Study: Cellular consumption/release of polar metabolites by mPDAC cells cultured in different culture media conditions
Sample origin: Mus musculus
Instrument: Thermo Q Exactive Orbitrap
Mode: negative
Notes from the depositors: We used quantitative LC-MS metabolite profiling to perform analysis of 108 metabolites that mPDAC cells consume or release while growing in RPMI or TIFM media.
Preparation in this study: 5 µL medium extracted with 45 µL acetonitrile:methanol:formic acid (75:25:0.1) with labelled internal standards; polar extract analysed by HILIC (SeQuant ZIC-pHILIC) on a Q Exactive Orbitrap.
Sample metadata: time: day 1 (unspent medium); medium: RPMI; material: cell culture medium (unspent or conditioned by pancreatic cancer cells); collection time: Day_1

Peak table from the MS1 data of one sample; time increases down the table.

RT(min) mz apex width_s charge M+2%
8.52 184.969 4.5e4 39 - -
8.52 385.017 2.3e4 7 - -
8.54 194.941 4.9e4 36 - -
8.54 136.044 4.2e4 10 - -
8.54 188.114 2.3e4 7 - -
8.54 294.891 1.9e4 22 - -
8.56 139.044 1.4e5 5 - -
8.56 361.010 7.5e4 17 - -
8.56 90.972 3.8e4 34 - -
8.56 274.882 3.5e4 27 - -
8.56 115.004 3.3e4 5 - -
8.56 406.905 2.6e4 29 - -
8.56 485.137 2.3e4 24 - -
8.56 71.014 2.1e4 22 - -
8.56 119.036 2.1e4 27 - -
8.56 116.026 1.9e4 16 - -
8.58 179.058 1.5e5 17 - -
8.58 234.923 1.0e5 28 - -
8.58 113.025 3.8e4 18 - -
8.58 414.879 3.5e4 31 - -
8.58 362.061 3.0e4 17 - -
8.58 397.164 2.3e4 13 - -
8.58 438.988 2.2e4 11 - -
8.58 499.153 2.0e4 23 - -
8.58 154.089 2.0e4 34 - -
8.58 145.985 1.9e4 30 - -
8.60 356.053 5.8e4 12 - -
8.60 184.090 5.6e4 11 - -
8.60 286.061 5.4e4 11 - -
8.60 120.058 5.1e4 12 - -
8.60 119.082 2.2e4 10 - -
8.60 865.189 2.1e4 11 - -
8.60 85.005 2.0e4 24 - -
8.62 143.036 5.2e4 16 - -
8.62 136.045 4.1e4 6 - -
8.62 434.030 2.7e4 10 - -
8.62 335.071 2.2e4 8 - -
8.64 182.078 6.7e4 6 - -
8.64 159.042 5.1e4 11 - -
8.64 242.054 5.0e4 14 - -
8.64 155.948 4.3e4 31 - -
8.64 182.093 3.5e4 7 - -
8.64 334.994 3.2e4 12 - -
8.64 94.992 2.9e4 25 - -
8.64 115.004 2.8e4 6 - -
8.64 339.007 2.7e4 14 - -
8.64 349.122 2.5e4 10 - -
8.64 326.094 2.3e4 13 - -
8.64 293.893 2.3e4 24 - -
8.64 523.372 2.1e4 12 - -
8.64 447.176 2.0e4 12 - -
8.64 391.912 1.9e4 14 - -
8.66 292.893 9.3e4 29 - -
8.66 350.863 5.2e4 29 1 -
8.66 421.001 3.9e4 13 - -
8.66 638.151 3.0e4 14 - -
8.66 326.143 3.0e4 13 - -
8.66 283.032 2.9e4 14 - -
8.66 386.975 2.4e4 10 - -
8.66 233.976 2.3e4 31 - -
8.66 316.983 2.1e4 11 - -
8.66 190.074 2.0e4 12 - -
8.66 464.225 1.9e4 14 - -
8.66 300.906 1.9e4 16 - -
8.66 87.046 1.9e4 34 - -
8.66 300.103 1.8e4 11 - -
8.68 89.025 6.7e4 21 - -
8.68 313.011 6.4e4 11 - -
8.68 171.053 2.5e4 10 - -
8.68 420.858 2.5e4 28 - -
8.68 175.956 2.4e4 29 - -
8.68 272.924 1.9e4 23 - -
8.70 164.040 1.7e5 12 - -
8.70 308.998 9.9e4 13 - -
8.70 296.085 4.1e4 13 - -
8.70 344.023 3.2e4 11 - -
8.70 106.070 3.2e4 13 - -
8.70 345.020 3.1e4 12 - -
8.70 130.015 2.5e4 13 - -
8.72 338.007 8.6e4 12 - -
8.72 94.985 7.3e4 5 - -
8.72 312.901 5.8e4 27 - -
8.72 542.034 4.8e4 13 - -
8.72 237.952 4.0e4 29 - -
8.72 206.952 3.5e4 15 - -
8.72 115.041 3.5e4 40 - -
8.72 220.938 2.9e4 31 - -
8.72 290.896 2.6e4 23 - -
8.72 133.925 2.3e4 12 - -
8.72 335.044 2.3e4 5 - -
8.72 221.156 1.9e4 22 - -
8.74 233.926 1.3e5 31 - -
8.74 115.034 8.3e4 10 - -
8.74 200.058 5.8e4 13 - -
8.74 196.905 5.6e4 39 - -
8.74 236.955 5.6e4 29 - -
8.74 156.945 3.3e4 34 - -
8.74 134.029 2.4e4 34 - -
8.74 160.951 2.3e4 24 - -
8.74 159.597 1.9e4 14 - -
8.74 100.005 1.9e4 28 - -
8.74 315.930 1.9e4 14 - -
8.74 215.965 1.8e4 7 - -
8.76 80.917 2.1e5 5 - -
8.76 120.013 2.4e4 5 - -
8.76 314.933 2.4e4 24 - -
8.78 313.933 1.3e5 25 - -
8.78 94.984 8.7e4 13 - -
8.78 277.966 6.0e4 30 - -
8.78 370.872 5.6e4 29 - -
8.78 169.851 4.6e4 6 - -
8.78 398.876 2.9e4 25 - -
8.78 865.177 2.6e4 8 - -
8.78 389.986 2.2e4 7 - -
8.80 188.941 1.1e5 35 - -
8.80 166.959 8.4e4 31 - -
8.80 138.989 7.8e4 67 - -
8.80 216.020 7.5e4 8 - -
8.80 298.916 7.0e4 31 - -
8.80 228.934 6.7e4 34 - -
8.80 167.022 6.3e4 13 - -
8.80 187.093 5.6e4 11 - -
8.80 162.961 5.5e4 36 - -
8.80 115.004 4.4e4 12 - -
8.80 320.898 4.0e4 29 - -
8.80 172.953 3.9e4 13 - -
8.80 167.853 3.4e4 6 - -
8.82 258.984 7.7e4 12 - -
8.82 260.982 7.6e4 10 - -
8.82 212.052 5.7e4 15 - -
8.82 180.814 2.3e4 12 - -
8.82 199.956 2.3e4 34 - -
8.82 222.917 2.0e4 8 - -
8.82 204.915 1.9e4 28 - -
8.84 176.819 2.6e4 8 - -
8.84 267.020 1.9e4 6 - -
8.86 123.903 1.1e5 10 - -
8.86 408.842 7.7e4 11 1 88
8.86 178.817 5.0e4 14 - -
8.86 216.782 4.1e4 7 - -
8.86 358.883 4.1e4 30 - -
8.86 94.986 3.0e4 6 - -
8.86 91.031 3.0e4 15 - -
8.86 149.996 1.9e4 36 - -
8.88 105.001 8.5e4 93 - -
8.88 334.859 6.8e4 11 - -
8.88 214.785 6.6e4 7 - -
8.88 638.129 3.4e4 16 - -
8.88 213.786 3.2e4 6 - -
8.88 212.787 2.8e4 7 - -
8.88 123.990 2.3e4 28 - -
8.90 94.985 7.3e4 16 - -
8.90 312.853 6.6e4 11 - -
8.90 223.070 3.3e4 6 - -
8.90 275.937 2.6e4 33 - -
8.92 251.065 1.0e5 14 - -
8.92 208.926 9.4e4 5 - -
8.92 314.851 7.3e4 12 - -
8.92 255.824 6.9e4 5 - -
8.92 180.928 4.4e4 4 - -
8.92 115.958 2.0e4 13 - -
8.94 170.834 1.5e5 13 - -
8.94 174.908 1.4e5 14 - -
8.94 167.838 9.9e4 14 - -
8.94 161.843 8.6e4 8 - -
8.94 168.838 8.5e4 16 - -
8.94 257.821 6.9e4 5 - -
8.94 424.070 4.6e4 5 - -
8.94 94.985 3.6e4 6 - -
8.96 176.906 1.5e5 13 - -
8.96 94.990 3.9e4 18 - -
8.96 163.989 1.9e4 28 - -
8.98 96.961 2.0e5 6 - -
8.98 198.081 1.8e5 10 - -
8.98 290.908 1.4e5 17 - -
8.98 172.832 9.0e4 11 - -
8.98 136.878 5.3e4 10 - -
8.98 208.905 5.1e4 10 - -
8.98 177.846 3.4e4 7 - -
9.00 270.900 1.8e5 11 - -
9.00 164.841 1.5e5 8 - -
9.00 162.844 1.3e5 11 - -
9.00 338.032 1.2e5 10 - -
9.00 159.846 7.5e4 12 - -
9.00 346.881 6.2e4 11 - -
9.00 201.115 5.1e4 10 - -
9.00 159.533 3.7e4 5 - -
9.00 370.870 3.5e4 7 - -
9.02 217.050 1.8e5 12 - -
9.02 234.058 8.3e4 8 - -
9.02 269.903 7.2e4 12 - -
9.02 136.937 6.7e4 7 - -
9.02 329.155 6.2e4 10 - -
9.02 166.837 5.8e4 12 - -
9.02 157.038 5.3e4 10 - -
9.02 254.066 5.2e4 10 - -
9.04 246.059 1.4e5 18 - -
9.04 273.103 1.2e5 11 - -
9.04 252.069 1.1e5 13 - -
9.04 131.958 1.1e5 8 - -
9.04 259.057 1.0e5 8 - -
9.04 138.876 6.7e4 8 - -
9.04 224.287 4.6e4 5 - -
9.04 74.221 4.4e4 26 - -
9.04 193.817 4.2e4 10 - -
9.04 360.120 4.0e4 6 - -
9.04 85.181 3.7e4 10 - -
9.06 150.888 2.1e5 19 - -
9.06 98.960 1.4e5 10 - -
9.06 98.977 1.3e5 14 - -
9.06 424.040 1.2e5 8 - -
9.06 162.840 1.2e5 16 - -
9.06 266.806 1.1e5 10 - -
9.06 334.915 7.9e4 10 - -
9.06 219.047 7.4e4 7 - -
9.06 434.896 7.4e4 8 - -
9.06 236.930 7.4e4 8 - -
9.06 137.893 7.2e4 25 - -
9.06 316.905 6.6e4 7 - -
9.06 340.955 5.7e4 8 - -
9.06 165.602 5.3e4 10 - -
9.06 74.210 5.0e4 8 - -
9.06 389.892 4.5e4 6 - -
9.06 260.999 4.3e4 6 - -
9.06 98.811 4.0e4 10 - -
9.06 213.930 3.9e4 14 - -
9.06 85.193 3.7e4 10 - -
9.06 90.031 3.6e4 8 - -
9.06 201.079 3.6e4 13 - -
9.06 81.197 3.4e4 8 - -
9.06 85.171 2.7e4 13 - -
9.08 152.885 2.1e5 18 - -
9.08 390.889 1.6e5 13 1 69
9.08 270.800 1.3e5 18 - -
9.08 316.083 1.1e5 11 - -
9.08 208.950 1.1e5 12 - -
9.08 154.882 1.0e5 15 - -
9.08 212.841 9.2e4 13 - -
9.08 145.052 8.7e4 12 - -
9.08 335.042 8.3e4 8 - -
9.08 118.952 7.6e4 15 - -
9.08 380.908 6.6e4 7 - -
9.08 335.904 6.1e4 10 - -
9.08 294.402 5.5e4 11 - -
9.08 259.923 5.1e4 11 - -
9.08 506.352 4.9e4 17 - -
9.08 272.797 4.5e4 10 - -
9.08 199.956 4.3e4 8 - -
9.08 320.560 3.2e4 11 - -
9.10 254.940 1.9e5 7 - -
9.10 234.933 1.4e5 10 - -
9.10 74.962 9.4e4 11 - -
9.10 253.943 9.0e4 8 - -
9.10 668.553 7.0e4 11 - -
9.10 197.959 6.0e4 19 - -
9.10 159.479 5.7e4 5 - -
9.10 85.196 5.6e4 18 - -
9.10 98.811 5.3e4 13 - -
9.10 144.871 4.7e4 8 - -
9.10 88.790 4.4e4 16 - -
9.10 436.893 4.1e4 6 - -
9.10 74.230 3.7e4 17 - -
9.12 276.934 2.1e5 11 - -
9.12 74.941 1.3e5 11 - -
9.12 98.956 9.1e4 14 - -
9.12 662.392 8.7e4 15 - -
9.12 146.868 7.5e4 7 - -
9.12 121.984 7.4e4 14 - -
9.12 275.937 7.2e4 8 - -
9.12 257.926 7.2e4 8 - -
9.12 256.743 5.9e4 36 - -
9.12 287.174 5.2e4 19 - -
9.12 138.023 5.2e4 10 - -
9.12 86.021 4.7e4 38 - -
9.12 74.211 3.4e4 13 - -
9.14 98.963 1.6e5 23 - -
9.14 121.034 1.1e5 10 - -
9.14 553.838 9.9e4 6 - -
9.14 523.369 7.5e4 14 - -
9.14 423.931 7.2e4 8 - -
9.14 115.004 6.3e4 18 - -
9.14 99.418 6.0e4 12 - -
9.14 146.692 5.7e4 23 - -
9.14 158.588 5.5e4 33 - -
9.14 301.905 5.5e4 18 - -
9.14 133.802 4.9e4 19 - -
9.14 798.670 4.6e4 12 - -
9.14 154.870 4.5e4 17 - -
9.14 85.187 4.5e4 8 - -
9.16 268.803 1.5e5 18 - -
9.16 210.844 1.4e5 19 - -
9.16 159.477 7.2e4 20 - -
9.16 167.015 6.8e4 8 - -
9.16 469.738 6.2e4 18 - -
9.16 159.067 6.1e4 17 - -
9.16 123.990 6.0e4 17 - -
9.16 260.766 5.8e4 8 - -
9.16 197.527 5.8e4 21 - -
9.16 340.778 5.7e4 13 - -
9.16 95.033 5.7e4 12 - -
9.16 98.982 5.5e4 18 - -
9.16 85.197 5.2e4 18 - -
9.16 97.521 4.7e4 27 - -
9.16 192.244 4.5e4 13 - -
9.16 86.409 4.3e4 20 - -
9.16 176.458 4.0e4 41 - -
9.18 96.985 1.8e5 10 - -
9.18 160.843 1.6e5 13 - -
9.18 350.361 7.0e4 37 - -
9.18 188.418 6.5e4 18 - -
9.18 109.794 6.1e4 21 - -
9.18 173.091 5.7e4 26 - -
9.18 384.523 5.6e4 35 - -
9.18 586.754 5.1e4 13 - -
9.18 395.753 4.9e4 13 - -
9.18 97.990 4.6e4 32 - -
9.18 90.446 4.6e4 20 - -
9.18 436.947 4.5e4 21 - -
9.18 162.538 4.5e4 24 - -
9.18 117.436 4.4e4 21 - -
9.18 74.531 3.8e4 27 - -
9.18 80.141 3.7e4 14 - -
9.20 98.958 2.0e5 12 - -
9.20 166.027 9.8e4 21 - -
9.20 753.663 8.2e4 17 - -
9.20 294.399 7.8e4 11 - -
9.20 523.383 6.9e4 10 - -
9.20 184.704 6.7e4 18 - -
9.20 250.852 6.5e4 21 - -
9.20 159.593 6.4e4 13 - -
9.20 221.007 6.4e4 27 - -
9.20 152.924 6.1e4 23 - -
9.20 668.584 6.0e4 12 - -
9.20 136.087 5.8e4 23 - -
9.20 216.295 5.6e4 30 - -
9.20 94.773 5.1e4 17 - -
9.20 312.356 5.0e4 14 - -
9.20 74.212 5.0e4 22 - -
9.20 88.799 4.8e4 52 - -
9.20 206.042 4.7e4 18 - -
9.20 119.313 4.6e4 27 - -
9.20 201.636 4.4e4 20 - -
9.20 753.909 4.4e4 8 - -
9.20 84.871 4.2e4 12 - -
9.20 82.274 4.0e4 32 - -
9.20 137.976 3.8e4 18 - -
9.20 159.528 3.5e4 13 - -
9.22 159.535 1.7e5 17 - -
9.22 638.127 1.5e5 17 - -
9.22 553.891 1.2e5 8 - -
9.22 865.181 1.1e5 11 - -
9.22 396.987 1.1e5 12 - -
9.22 241.031 1.0e5 8 - -
9.22 220.015 9.5e4 15 - -
9.22 269.129 9.2e4 6 - -
9.22 507.059 9.2e4 6 - -
9.22 92.470 7.9e4 21 - -
9.22 149.317 7.8e4 21 - -
9.22 411.497 7.3e4 14 - -
9.22 107.594 6.3e4 9 - -
9.22 89.206 6.1e4 20 - -
9.22 159.473 5.9e4 14 - -
9.22 152.873 5.8e4 14 - -
9.22 264.921 5.7e4 18 - -
9.22 271.320 5.7e4 34 - -
9.22 829.242 5.7e4 13 - -
9.22 245.160 5.5e4 21 - -
9.22 144.137 5.3e4 30 - -
9.22 129.057 5.0e4 38 - -
9.22 81.552 4.9e4 23 - -
9.22 227.527 4.9e4 27 - -
9.22 179.924 4.9e4 24 - -
9.22 541.276 4.8e4 11 - -
9.22 93.007 4.6e4 12 - -
9.22 71.795 4.5e4 24 - -
9.22 74.843 4.4e4 55 - -
9.22 155.718 4.2e4 11 - -
9.22 638.231 4.0e4 23 - -
9.22 85.217 3.8e4 21 - -
9.24 135.896 1.8e5 21 - -
9.24 169.835 1.6e5 8 - -
9.24 150.891 1.2e5 31 - -
9.24 823.959 8.8e4 7 - -
9.24 423.939 8.5e4 17 - -
9.24 252.102 8.4e4 9 - -
9.24 325.029 7.8e4 8 - -
9.24 232.613 6.9e4 27 - -
9.24 171.832 6.7e4 14 - -
9.24 211.733 6.5e4 21 - -
9.24 272.994 6.1e4 9 - -
9.24 128.692 6.0e4 31 - -
9.24 168.751 6.0e4 18 - -
9.24 166.891 5.2e4 17 - -
9.24 484.934 5.0e4 17 - -
9.24 104.413 4.9e4 30 - -
9.24 360.115 4.8e4 19 - -
9.24 78.090 4.7e4 18 - -
9.24 312.352 4.7e4 18 - -
9.24 72.690 4.6e4 19 - -
9.24 73.602 4.6e4 24 - -
